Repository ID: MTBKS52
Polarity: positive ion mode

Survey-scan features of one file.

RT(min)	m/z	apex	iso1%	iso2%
4.27	100.507	9.1e0	-	-
4.28	618.148	2.3e1	-	-
4.28	596.803	2.3e1	-	-
4.28	143.963	1.1e1	-	-
4.29	595.583	1.6e1	-	-
4.29	945.663	1.2e1	-	-
4.29	738.081	9.1e0	-	-
4.30	636.259	9.1e0	-	-
4.30	100.009	4.1e0	-	-
4.30	417.238	3.0e0	-	-
4.31	565.163	3.6e1	-	-
4.32	114.971	1.5e1	-	-
4.33	186.963	2.8e1	-	-
4.33	112.016	1.7e1	-	-
4.33	111.980	1.4e1	-	-
4.33	101.041	2.0e0	-	-
4.35	158.004	1.8e1	-	-
4.36	171.998	1.2e1	-	-
4.36	115.965	9.1e0	-	-
4.36	102.131	3.0e0	-	-
4.36	110.021	1.4e1	-	-
4.37	145.934	9.1e0	-	-
4.37	113.011	4.1e0	-	-
4.39	813.131	1.3e1	-	-
4.40	484.248	1.1e1	-	-
4.41	651.635	1.0e1	-	-
4.41	801.175	2.3e1	-	-
4.41	112.020	1.8e1	-	-
4.41	683.116	8.1e0	-	-
4.41	719.146	7.1e0	-	-
4.41	342.064	3.0e0	-	-
4.42	840.125	2.1e1	-	-
4.42	143.962	1.0e1	-	-
4.44	576.131	1.2e1	-	-
4.44	577.161	1.0e1	-	-
4.44	110.023	7.1e0	-	-
4.45	158.007	1.8e1	-	-
4.45	169.973	1.0e1	-	-
4.46	126.959	5.1e0	-	-
4.47	159.964	6.4e0	-	-
4.48	102.016	9.4e0	-	-
4.49	536.229	2.0e1	-	-
4.49	111.519	6.1e0	-	-
4.49	299.086	2.0e0	-	-
4.50	771.215	2.4e1	-	-
4.50	362.197	2.0e0	-	-
4.51	801.228	2.5e1	-	-
4.51	112.960	8.1e0	-	-
4.53	332.226	2.9e1	-	-
4.53	682.146	2.2e1	-	-
4.53	110.019	1.4e1	-	-
4.54	111.021	3.4e1	-	-
4.54	139.979	9.1e0	-	-
4.54	171.153	6.1e0	-	-
4.54	737.078	5.1e0	-	-
4.54	236.189	4.1e0	-	-
4.55	171.999	1.0e1	-	-
4.55	102.090	8.3e0	-	-
4.56	186.957	3.3e1	-	-
4.56	759.208	1.7e1	-	-
4.56	111.989	1.3e1	-	-
4.57	758.217	3.8e1	-	-
4.57	115.971	1.2e1	-	-
4.57	145.933	8.1e0	-	-
4.59	126.960	9.1e0	-	-
4.60	100.508	9.1e0	-	-
4.63	370.246	8.1e0	-	-
4.64	171.993	1.1e1	-	-
4.65	593.149	3.1e1	-	-
4.65	114.973	1.1e1	-	-
4.65	697.265	4.1e0	-	-
4.66	521.211	2.9e1	-	-
4.66	145.930	1.1e1	-	-
4.66	485.193	6.1e0	-	-
4.66	653.180	5.1e0	-	-
4.68	280.061	1.1e1	-	-
4.68	143.960	7.1e0	-	-
4.68	289.991	1.8e1	-	-
4.69	100.507	1.1e1	-	-
4.70	584.226	9.1e0	-	-
4.70	187.974	4.1e0	-	-
4.70	391.282	2.0e0	-	-
4.72	193.921	3.0e0	-	-
4.73	117.931	4.1e0	-	-
4.74	111.524	7.1e0	-	-
4.74	139.026	3.0e0	-	-
4.74	102.021	9.7e0	-	-
4.75	112.018	1.7e1	-	-
4.75	344.260	1.1e1	-	-
4.75	727.829	2.0e0	-	-
4.76	595.170	2.8e1	-	-
4.76	110.020	1.4e1	-	-
4.77	102.091	8.1e0	-	-
4.78	553.241	3.0e0	-	-
4.78	383.276	2.0e0	-	-
4.79	111.989	1.3e1	-	-
4.79	115.966	1.1e1	-	-
4.80	577.162	1.9e1	-	-
4.80	102.017	5.6e0	-	-
4.80	116.972	4.1e0	-	-
4.81	159.963	1.2e1	-	-
4.81	100.511	9.1e0	-	-
4.84	428.077	1.2e1	-	-
4.84	117.946	1.1e1	-	-
4.85	1625.333	1.3e1	-	-
4.85	1595.373	2.6e1	-	-
4.85	743.796	1.4e1	-	-
4.85	811.636	4.1e0	-	-
4.85	139.992	4.1e0	-	-
4.86	797.675	2.5e1	-	-
4.86	813.155	1.6e1	-	-
4.86	797.174	1.5e1	-	-
4.86	479.127	9.1e0	-	-
4.88	413.072	3.0e1	-	-
4.88	626.286	6.1e0	-	-
4.88	149.956	5.1e0	-	-
4.89	649.088	3.0e1	-	-
4.89	114.975	1.2e1	-	-
4.90	385.128	3.0e1	-	-
4.90	347.085	3.2e1	-	-
4.90	111.978	1.2e1	-	-
4.92	102.092	7.1e0	-	-
4.93	169.980	1.1e1	-	-
4.93	851.257	7.1e0	-	-
4.93	852.236	5.1e0	-	-
4.94	207.068	2.4e1	-	-
4.95	515.161	3.8e1	-	-
4.95	175.154	1.7e1	-	-
4.95	165.983	6.1e0	-	-
4.96	112.018	1.3e1	-	-
4.96	111.522	4.1e0	-	-
4.96	313.149	3.0e0	-	-
4.96	111.983	1.4e1	-	-
4.97	186.957	3.6e1	-	-
4.97	595.160	2.3e1	-	-
4.97	100.511	1.3e1	-	-
4.97	177.048	7.1e0	-	-
4.98	171.995	1.2e1	-	-
5.00	114.968	8.1e0	-	-
5.01	595.176	2.4e1	-	-
5.01	137.071	3.0e0	-	-
5.01	117.933	5.1e0	-	-
5.02	112.958	1.8e1	-	-
5.02	494.132	3.0e0	-	-
5.02	467.049	2.0e0	-	-
5.04	186.957	3.7e1	-	-
5.04	147.971	4.1e0	-	-
5.05	115.971	1.1e1	-	-
5.06	655.210	2.2e1	-	-
5.07	131.971	5.1e0	-	-
5.07	601.263	2.0e0	-	-
5.07	613.200	2.0e0	-	-
5.08	154.993	1.6e1	-	-
5.09	111.987	2.2e1	-	-
5.09	112.964	1.2e1	-	-
5.09	594.275	1.2e1	-	-
5.09	127.038	8.1e0	-	-
5.09	126.963	6.1e0	-	-
5.09	102.128	3.0e0	-	-
5.10	158.005	1.7e1	-	-
5.10	102.016	7.1e0	-	-
5.10	757.252	3.0e0	-	-
5.11	159.963	1.3e1	-	-
5.11	145.939	1.2e1	-	-
5.11	199.991	3.0e0	-	-
5.12	425.195	4.1e0	-	-
5.12	149.022	3.0e0	-	-
5.13	142.976	7.1e0	-	-
5.13	130.016	5.1e0	-	-
5.13	551.252	5.1e0	-	-
5.14	433.103	4.1e0	-	-
5.15	802.227	1.4e1	-	-
5.16	112.018	1.7e1	-	-
5.16	110.018	1.7e1	-	-
5.16	131.964	3.0e0	-	-
5.18	550.241	1.3e1	-	-
5.18	137.969	3.0e0	-	-
5.19	503.197	2.6e1	-	-
5.19	114.971	1.0e1	-	-
5.19	351.077	6.1e0	-	-
5.19	241.872	4.1e0	-	-
5.20	145.932	1.0e1	-	-
5.21	590.074	3.0e0	-	-
5.22	100.010	4.2e0	-	-
5.23	619.231	4.1e0	-	-
5.23	995.227	3.0e0	-	-
5.23	169.988	1.0e1	-	-
5.23	769.163	8.1e0	-	-
5.24	112.020	1.3e1	-	-
5.24	892.170	1.0e1	-	-
5.24	383.155	3.0e0	-	-
5.26	354.096	1.8e1	-	-
5.28	102.017	8.1e0	-	-
5.28	199.988	5.1e0	-	-
5.29	130.010	8.1e0	-	-
5.29	142.998	5.1e0	-	-
5.29	830.206	2.9e1	-	-
5.29	633.088	2.4e1	-	-
5.29	522.256	1.9e1	-	-
5.29	515.132	8.1e0	-	-
5.29	741.222	7.1e0	-	-
5.32	214.185	3.4e1	-	-
5.32	465.140	1.0e1	-	-
5.32	111.526	5.1e0	-	-
5.34	845.203	1.5e1	-	-
5.34	111.520	8.1e0	-	-
5.35	114.972	8.1e0	-	-
5.35	877.161	3.1e0	-	-
5.36	112.018	2.0e1	-	-
5.37	102.090	6.1e0	-	-
5.39	520.247	1.8e1	28	-
5.40	110.021	2.0e1	-	-
5.40	112.960	1.3e1	-	-
5.40	100.510	1.2e1	-	-
5.40	202.948	3.5e0	-	-
5.41	115.969	1.2e1	-	-
5.41	140.962	5.1e0	-	-
5.41	187.971	3.0e0	-	-
5.42	111.984	2.0e1	-	-
5.42	100.956	3.0e0	-	-
5.43	165.987	3.0e0	-	-
5.44	102.101	6.1e0	-	-
5.45	169.980	1.1e1	-	-
5.45	140.996	5.1e0	-	-
5.45	143.955	6.6e0	-	-
5.46	741.245	7.7e0	-	-
5.46	100.013	2.0e0	-	-
5.47	115.965	1.7e1	-	-
5.47	114.971	1.3e1	-	-
5.47	131.976	6.1e0	-	-
5.47	595.194	4.1e0	-	-
5.47	108.969	2.0e0	-	-
5.48	139.995	1.0e1	-	-
5.49	175.146	1.5e1	-	-
5.49	283.162	4.1e0	-	-
5.50	112.021	2.6e1	-	-
5.50	833.216	1.8e1	-	-
5.50	519.171	3.0e0	-	-
5.51	744.211	2.1e1	-	-
5.51	514.133	6.1e0	-	-
5.51	112.015	1.8e1	-	-
5.51	736.223	1.3e1	-	-
5.51	102.019	7.7e0	-	-
5.51	142.959	4.1e0	-	-
5.52	755.271	7.4e0	-	-
5.52	963.252	4.1e0	-	-
5.53	111.525	1.2e1	-	-
5.53	241.892	8.1e0	-	-
5.53	184.982	7.2e0	-	-
5.54	100.507	1.0e1	-	-
5.55	715.218	1.5e1	-	-
5.56	159.968	1.6e1	-	-
5.56	117.941	1.0e1	-	-
5.57	433.239	2.4e1	-	-
5.57	111.986	2.3e1	-	-
5.57	451.243	1.0e1	-	-
5.57	755.229	3.0e0	-	-
5.58	666.227	1.4e1	-	-
5.58	169.981	1.2e1	-	-
5.58	202.951	3.0e0	-	-
5.59	112.958	9.9e0	-	-
5.60	165.984	6.1e0	-	-
5.62	556.140	3.0e0	-	-
5.62	659.218	3.5e1	-	-
5.62	111.989	2.1e1	-	-
5.62	171.997	1.5e1	-	-
5.63	143.963	1.1e1	-	-
5.63	519.250	6.1e0	-	-
5.65	417.280	2.0e0	-	-
5.66	860.209	4.1e0	-	-
5.67	177.052	5.1e0	-	-
5.67	563.300	5.1e0	-	-
5.67	303.902	3.0e0	-	-
5.67	791.307	3.0e0	-	-
5.68	567.183	2.7e1	-	-
5.68	405.127	1.4e1	-	-
5.68	100.511	1.4e1	-	-
5.68	739.199	1.2e1	-	-
5.69	115.967	2.0e1	-	-
5.70	116.970	5.1e0	-	-
5.70	112.523	4.8e0	-	-
5.71	140.962	4.1e0	-	-
5.72	730.249	3.0e0	-	-
5.72	771.227	3.0e1	-	-
5.72	130.012	4.1e0	-	-
5.73	772.203	1.0e1	-	-
5.73	117.963	6.1e0	-	-
5.74	772.216	1.1e1	-	-
5.74	253.921	2.0e0	-	-
5.75	100.507	1.0e1	-	-
5.75	285.081	3.0e0	-	-
5.76	110.023	1.7e1	-	-
5.76	139.031	5.1e0	-	-
5.78	171.997	1.6e1	-	-
5.79	114.965	1.0e1	-	-
5.79	102.094	8.1e0	-	-
5.79	110.512	2.0e0	-	-
5.80	579.140	3.2e1	-	-
5.80	153.013	5.1e0	-	-
5.80	309.221	4.1e0	-	-
5.81	557.177	2.9e1	-	-
5.82	169.986	1.6e1	-	-
5.82	745.232	5.1e0	-	-
5.83	219.105	1.3e1	-	-
5.83	171.992	1.3e1	-	-
5.83	102.011	6.7e0	-	-
5.84	100.016	4.1e0	-	-
5.87	775.209	1.1e1	-	-
5.87	114.970	8.8e0	-	-
5.87	390.202	3.0e0	-	-
5.88	306.022	9.1e0	-	-
5.88	236.952	7.4e0	-	-
5.89	100.511	1.3e1	-	-
5.90	130.018	6.3e0	-	-
5.91	527.155	7.6e0	-	-
5.95	154.997	1.7e1	-	-
5.95	111.984	1.5e1	-	-
5.98	117.933	8.1e0	-	-
5.99	114.979	1.0e1	-	-
5.99	117.958	8.1e0	-	-
6.00	143.964	1.0e1	-	-
6.00	1138.995	7.1e0	-	-
6.00	187.953	3.0e0	-	-
6.02	258.885	4.1e0	-	-
6.02	102.505	3.0e0	-	-
6.03	700.203	1.8e1	-	-
6.04	111.518	5.9e0	-	-
6.05	115.965	2.0e1	-	-
6.06	111.987	2.4e1	-	-
6.07	775.222	1.9e1	-	-
6.08	139.991	1.4e1	-	-
6.08	331.091	9.1e0	-	-
6.09	671.200	1.6e1	-	-
6.09	182.979	1.6e1	-	-
6.09	116.975	6.1e0	-	-
6.09	195.914	4.1e0	-	-
6.09	142.976	4.1e0	-	-
6.10	154.994	1.9e1	-	-
6.10	741.234	6.1e0	-	-
6.10	1066.196	3.0e0	-	-
6.10	617.173	2.0e0	-	-
6.11	115.968	1.6e1	-	-
6.11	129.957	6.1e0	-	-
6.13	102.008	7.1e0	-	-
6.13	259.915	2.0e0	-	-
6.14	110.017	2.0e1	-	-
6.16	1501.388	2.0e0	-	-
6.16	158.003	1.9e1	-	-
6.16	102.020	7.1e0	-	-
6.18	159.971	1.4e1	-	-
6.19	111.988	2.2e1	-	-
6.20	156.970	1.6e1	-	-
6.20	171.147	5.1e0	-	-
6.21	143.962	1.2e1	-	-
6.21	131.936	3.0e0	-	-
6.21	152.993	2.0e0	-	-
6.22	111.983	2.1e1	-	-
6.22	139.990	1.2e1	-	-
6.22	124.957	6.1e0	-	-
6.22	557.171	2.4e1	-	-
6.22	154.996	1.6e1	-	-
6.23	479.154	7.7e0	-	-
6.23	125.969	5.1e0	-	-
6.23	112.523	4.1e0	-	-
6.24	110.526	4.1e0	-	-
6.27	689.217	3.0e1	-	-
6.27	175.043	3.0e0	-	-
6.27	113.017	3.0e0	-	-
6.28	161.131	8.1e0	-	-
6.29	100.510	1.6e1	-	-
6.29	1048.298	4.9e0	-	-
6.30	147.968	6.1e0	-	-
6.30	125.981	5.0e0	-	-
6.30	176.977	4.7e0	-	-
6.32	156.975	1.4e1	-	-
6.32	179.143	1.0e1	-	-
6.32	399.225	4.1e0	-	-
6.33	159.967	1.8e1	-	-
6.33	241.886	1.1e1	-	-
6.33	113.017	3.0e0	-	-
6.33	131.940	2.0e0	-	-
6.33	301.268	1.2e1	-	-
6.33	143.958	8.6e0	-	-
6.33	138.990	6.1e0	-	-
6.33	100.012	5.2e0	-	-
6.34	145.932	1.2e1	-	-
6.34	112.955	9.1e0	-	-
6.35	158.004	1.4e1	-	-
6.35	130.004	1.0e1	-	-
6.37	111.523	8.8e0	-	-
6.37	102.036	4.1e0	-	-
6.38	241.883	9.1e0	-	-
6.38	113.017	3.0e0	-	-
6.38	873.191	3.2e1	-	-
6.38	797.278	2.1e1	-	-
6.38	177.052	1.1e1	-	-
6.39	801.236	2.2e1	-	-
6.39	239.895	2.0e0	-	-
6.42	171.992	1.5e1	-	-
6.42	140.999	6.1e0	-	-
